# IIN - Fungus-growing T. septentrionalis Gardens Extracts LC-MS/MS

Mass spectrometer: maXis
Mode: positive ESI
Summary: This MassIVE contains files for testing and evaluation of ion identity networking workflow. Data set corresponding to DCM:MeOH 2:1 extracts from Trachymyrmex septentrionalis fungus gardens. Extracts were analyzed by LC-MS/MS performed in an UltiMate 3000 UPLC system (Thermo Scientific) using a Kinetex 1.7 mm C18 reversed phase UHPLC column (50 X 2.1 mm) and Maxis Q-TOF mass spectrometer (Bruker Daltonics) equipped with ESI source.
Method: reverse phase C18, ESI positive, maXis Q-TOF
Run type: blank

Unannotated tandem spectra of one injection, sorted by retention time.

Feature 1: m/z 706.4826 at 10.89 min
strong (>30%): 706.4818
medium (5-30%): 285.0341 289.0640 294.9756 503.2552 553.4041 574.4797 642.4569 663.4406 664.1788

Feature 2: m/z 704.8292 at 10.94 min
strong (>30%): 205.1063 233.1698 308.1358 322.1458 371.2514 438.2878 514.0024 537.2543 661.2388 686.7916

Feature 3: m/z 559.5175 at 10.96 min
strong (>30%): 559.5109
weak (<5%): 165.0125 179.1397 184.8885 190.9052 222.0661 304.9918 319.1466 332.1788 353.1081

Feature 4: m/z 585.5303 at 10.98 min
strong (>30%): 585.5324
medium (5-30%): 175.0376 212.0279 214.0421 282.2709 300.3141 351.1252 447.1943 582.8661 582.9897

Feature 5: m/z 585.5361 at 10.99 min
strong (>30%): 282.2773 585.5280
medium (5-30%): 176.0688 204.9843 315.1425 525.5674 538.5291 559.8625 565.3892 582.4269

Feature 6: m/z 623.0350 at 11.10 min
strong (>30%): 477.9990 540.0074 623.0333
medium (5-30%): 127.9871 151.9912 290.9293 331.9519 434.9794 558.0184 620.3616

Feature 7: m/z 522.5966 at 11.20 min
strong (>30%): 522.5921
medium (5-30%): 133.9698 158.9620 220.0853 317.0156 324.9542
weak (<5%): 155.0185 171.0274 286.9876 300.9954

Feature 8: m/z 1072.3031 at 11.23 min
strong (>30%): 355.0707 429.0841
medium (5-30%): 223.0624 299.0662 341.0192 356.0677 359.0261 371.1017 373.0943 445.1233

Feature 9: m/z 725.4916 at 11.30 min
strong (>30%): 725.4918
medium (5-30%): 186.1236 207.1069 218.9211 313.2096 333.9766 424.1403 591.5118 685.4510 723.2751

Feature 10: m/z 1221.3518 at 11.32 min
strong (>30%): 223.0650 299.0670 355.0728 357.0750 361.0329 371.0971 373.0984 429.0938 430.0938 445.1221

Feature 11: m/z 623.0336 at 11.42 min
strong (>30%): 415.9784 477.9836 540.0108 623.0340
medium (5-30%): 158.8028 226.9504 233.0050 291.9515 391.9842 473.3198

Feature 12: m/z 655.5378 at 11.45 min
strong (>30%): 587.5513
medium (5-30%): 158.9640 162.9985 301.2520 363.0112 368.1006 404.0647 475.1446 563.2855 588.5494

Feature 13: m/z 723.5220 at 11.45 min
strong (>30%): 587.5488 588.5490
medium (5-30%): 283.9706 339.3137 444.1996 447.2908 589.5667 679.0944 685.4510 710.8200

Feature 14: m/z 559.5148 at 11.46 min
strong (>30%): 559.5192
medium (5-30%): 173.0795 177.0684 242.8502 295.0304 422.9732 428.1085 515.0081 516.3273 537.3537

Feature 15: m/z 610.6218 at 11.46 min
strong (>30%): 282.2748 299.3059 310.3098 327.3258
medium (5-30%): 281.2939 283.2801 300.3081 311.3120 565.5741 566.5755

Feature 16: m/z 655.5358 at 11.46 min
strong (>30%): 587.5475 588.5500
medium (5-30%): 589.5607
weak (<5%): 184.9936 239.0246 310.1928 328.2440 357.1240 417.0199 590.5568

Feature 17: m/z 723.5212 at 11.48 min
strong (>30%): 587.5480 588.5482
medium (5-30%): 589.5375 589.5648
weak (<5%): 158.9594 162.0536 433.2089 682.8737 685.4562 721.4894

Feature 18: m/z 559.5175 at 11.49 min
strong (>30%): 559.5193
medium (5-30%): 158.9625 177.0725 180.9275 226.9543 239.9170 302.9857 323.0375 343.2094 426.9598

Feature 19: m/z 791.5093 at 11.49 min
strong (>30%): 587.5511 588.5508
medium (5-30%): 158.9636 209.1048 210.9588 226.9529 533.0308 587.6016 589.5740 788.9022

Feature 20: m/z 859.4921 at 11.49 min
strong (>30%): 587.5441 588.5483
medium (5-30%): 226.9555 230.9891 337.0301 387.0409 478.9852 639.4786 776.9688 790.8225

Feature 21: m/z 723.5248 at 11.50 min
strong (>30%): 587.5469 588.5490
medium (5-30%): 589.5595
weak (<5%): 148.9688 163.0003 225.0476 232.0589 246.0159 372.9629 385.8757

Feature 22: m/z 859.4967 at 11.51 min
strong (>30%): 587.5523
medium (5-30%): 198.9623 226.9539 274.0392 294.9375 330.8564 453.0256 474.9022 588.5541 589.5624

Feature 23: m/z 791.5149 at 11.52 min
strong (>30%): 587.5457
medium (5-30%): 158.9623 187.9943 200.9557 226.9601 301.1388 312.9451 588.5608 589.5452 725.0189

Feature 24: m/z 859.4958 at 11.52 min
strong (>30%): 587.5477 588.5447
medium (5-30%): 161.1300 291.1995 301.0192 329.2362 501.9880 559.5180 587.4932 589.5604

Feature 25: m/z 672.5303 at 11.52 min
strong (>30%): 587.5479
medium (5-30%): 222.9711 347.2255 467.2279 471.0254 507.3507 545.5006 587.6427 588.5579 669.9691

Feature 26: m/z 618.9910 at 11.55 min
strong (>30%): 190.0494 242.2769 272.9666 476.0148 540.0269 560.5048 603.0142 617.4131
medium (5-30%): 537.3812 558.0201

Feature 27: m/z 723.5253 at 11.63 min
strong (>30%): 587.5494 588.5582
medium (5-30%): 107.9685 186.0925 206.8942 283.0146 331.2886 589.5494 599.5607 720.3541

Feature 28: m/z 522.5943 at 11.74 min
strong (>30%): 522.5970
medium (5-30%): 302.2213 318.9540 485.2799 518.3102
weak (<5%): 115.9537 195.0648 315.2019 477.8315 495.8321

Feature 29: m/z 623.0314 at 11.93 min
strong (>30%): 163.0011 172.0206 290.9321 332.9338 393.9727 455.9882 472.2796 477.9827 540.0040 620.3752

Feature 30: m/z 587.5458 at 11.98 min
strong (>30%): 587.5502
weak (<5%): 115.9662 117.8708 177.0663 181.9617 217.0809 219.0307 249.1442 411.0008 547.0131

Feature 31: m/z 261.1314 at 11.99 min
strong (>30%): 261.1309
medium (5-30%): 105.8283 219.1755

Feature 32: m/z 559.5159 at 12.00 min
strong (>30%): 559.5129
medium (5-30%): 113.9529 158.9646 200.9904 213.0135 382.1668 423.1188 450.9911 536.8680 552.1913

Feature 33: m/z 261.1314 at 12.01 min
strong (>30%): 261.1339
medium (5-30%): 133.9670 172.9939 176.0818 176.1505 177.1763 184.0965 192.0244 233.9040

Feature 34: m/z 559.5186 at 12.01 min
strong (>30%): 559.5173
medium (5-30%): 216.9192 379.1344
weak (<5%): 148.9352 170.9674 217.1020 272.9872 285.1732 285.8102 315.1517

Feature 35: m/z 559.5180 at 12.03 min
strong (>30%): 559.5179
medium (5-30%): 156.9952 158.9648 175.0293 205.0468 226.9519 256.9953 395.1407 492.2761 515.3177

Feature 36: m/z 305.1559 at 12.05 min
strong (>30%): 305.1579
medium (5-30%): 120.0936 170.9388 246.2555 303.1805
weak (<5%): 168.9662 280.1241 302.2816

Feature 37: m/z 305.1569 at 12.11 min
strong (>30%): 305.1606
medium (5-30%): 184.8978 206.9418 285.1028

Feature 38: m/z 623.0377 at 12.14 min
strong (>30%): 351.9622 475.9958 540.0058 558.0208 623.0342
medium (5-30%): 220.0146 415.9799 455.9902 477.9913 555.2570

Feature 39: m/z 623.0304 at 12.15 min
strong (>30%): 540.0111 558.0194 623.0318
medium (5-30%): 351.9647 393.9814 455.9862 475.9956 477.9944 540.0570 559.0375

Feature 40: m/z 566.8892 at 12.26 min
strong (>30%): 158.9621 226.9522
medium (5-30%): 143.0880 148.9410 185.8853 291.9078 300.3066 310.3004 329.2381 362.9163

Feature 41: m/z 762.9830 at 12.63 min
strong (>30%): 602.0236 677.9619 695.9919 721.9359 739.9638
medium (5-30%): 540.0225 603.0250 622.0208 678.9770 722.9608

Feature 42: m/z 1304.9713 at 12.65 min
strong (>30%): 701.9586 703.9581 711.9366 1304.9690
medium (5-30%): 469.1461 683.9403 702.9305 702.9750 711.9724 712.9473

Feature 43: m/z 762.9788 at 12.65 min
strong (>30%): 677.9716 695.9593 695.9919
medium (5-30%): 318.7822 591.1647 602.0262 675.9639 721.9484 739.9624 740.9865

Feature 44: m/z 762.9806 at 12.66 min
strong (>30%): 602.0220 677.9650 695.9656 721.9580 722.9462 725.2887
medium (5-30%): 140.0557 542.7027 696.9850 739.9819

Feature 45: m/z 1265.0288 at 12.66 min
strong (>30%): 644.0090
medium (5-30%): 325.9138 584.1653 622.0405 645.0074 790.6017 989.2812 1129.6179
weak (<5%): 715.1375 737.9956

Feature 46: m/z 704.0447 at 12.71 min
strong (>30%): 644.0178
medium (5-30%): 178.9977 208.9850 268.9243 290.7800 367.2767 602.0027 622.0237 645.0251 685.9671

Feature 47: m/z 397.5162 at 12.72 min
strong (>30%): 115.9589 133.9693
medium (5-30%): 113.9649 116.9553 286.9828 309.9816 316.9826 338.9867 339.9854 367.9955

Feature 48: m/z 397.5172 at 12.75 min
strong (>30%): 115.9580 133.9748 277.9650
medium (5-30%): 113.9621 307.9700 347.9943 373.9702 375.9565 393.9587 395.9649

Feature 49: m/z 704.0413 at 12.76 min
strong (>30%): 644.0109
medium (5-30%): 301.0560 535.3557 582.1205 599.8077 602.0224 616.5907 622.0458 644.9953 645.0252

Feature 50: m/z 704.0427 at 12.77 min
strong (>30%): 602.0330 622.0184 644.0145
medium (5-30%): 235.0917 312.8118 436.9616 455.8735 474.9363 588.6948 685.9838

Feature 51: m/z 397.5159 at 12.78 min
strong (>30%): 115.9601 133.9713
medium (5-30%): 127.0026 134.0245 202.8949 277.9644 288.9777 318.9826 393.9647 395.9766

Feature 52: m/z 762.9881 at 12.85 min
strong (>30%): 602.0148 677.9652 721.9481 739.9665
medium (5-30%): 186.9649 457.9741 539.9921 695.9709 696.9695 723.9229

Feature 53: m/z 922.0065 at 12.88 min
strong (>30%): 922.0099
medium (5-30%): 231.9819 288.9104 527.9490 528.8113 622.0284 624.0063 657.0052 728.8254 790.0091

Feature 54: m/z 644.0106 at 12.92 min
strong (>30%): 644.0054
medium (5-30%): 292.9238 325.9251 360.8512 384.8021 457.0912 500.6860 538.0198 567.8665 602.0256

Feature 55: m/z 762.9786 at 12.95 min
strong (>30%): 677.9686 695.9845 721.9462 739.9606
medium (5-30%): 293.9866 322.8584 374.3325 622.0213 675.9602 705.9872

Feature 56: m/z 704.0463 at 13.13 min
strong (>30%): 644.0075
medium (5-30%): 212.0470 334.9896 361.0052 369.8141 541.7799 602.0267 623.0337 665.9653 685.9635

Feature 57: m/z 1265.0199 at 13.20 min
strong (>30%): 644.0096
medium (5-30%): 106.9541 556.6504 575.7148 576.6262 644.8542 645.0035 833.6393 919.4835 1041.6968

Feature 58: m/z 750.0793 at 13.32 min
strong (>30%): 129.0524
medium (5-30%): 126.0774 223.0434 414.9686 461.8518 481.9948 601.9961 690.9813 705.9741 713.9767

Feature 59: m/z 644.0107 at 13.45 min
strong (>30%): 644.0139
medium (5-30%): 225.9750 247.0945 353.9051 503.7783 538.0289 559.0186 603.0405 608.2926 637.9730

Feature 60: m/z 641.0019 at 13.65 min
strong (>30%): 217.0792 420.9975 438.8694 454.6865 504.8102 532.0421 557.9946 602.0303 602.0785 621.9929

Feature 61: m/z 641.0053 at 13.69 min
strong (>30%): 297.9912 370.9151 401.7954 426.9890 430.7689 492.6694 583.2143 602.0314 603.0111 603.0405

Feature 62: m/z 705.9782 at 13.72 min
strong (>30%): 602.0218 643.9948 705.9794
medium (5-30%): 361.9305 518.0175 568.9435 593.9763 622.0331 641.5037 645.0270

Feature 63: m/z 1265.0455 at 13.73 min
strong (>30%): 644.0112
medium (5-30%): 339.9114 532.8176 588.5848 643.6880 643.9565 645.0187 655.1198 865.1669 1044.5267

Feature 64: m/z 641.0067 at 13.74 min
strong (>30%): 254.9484 331.2076 390.7893 517.2660 555.1404 601.7019 602.0328 603.0485 604.0342 621.9413

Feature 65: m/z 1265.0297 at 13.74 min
strong (>30%): 644.0127
medium (5-30%): 454.9279 463.7508 539.0842 590.9306 622.0447 645.0048 646.0395 889.6484 1227.8223

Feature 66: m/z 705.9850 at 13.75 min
strong (>30%): 644.0091 705.9805
medium (5-30%): 224.0816 387.9621 405.8018 498.0075 544.1722 601.9992 602.0623 622.0324
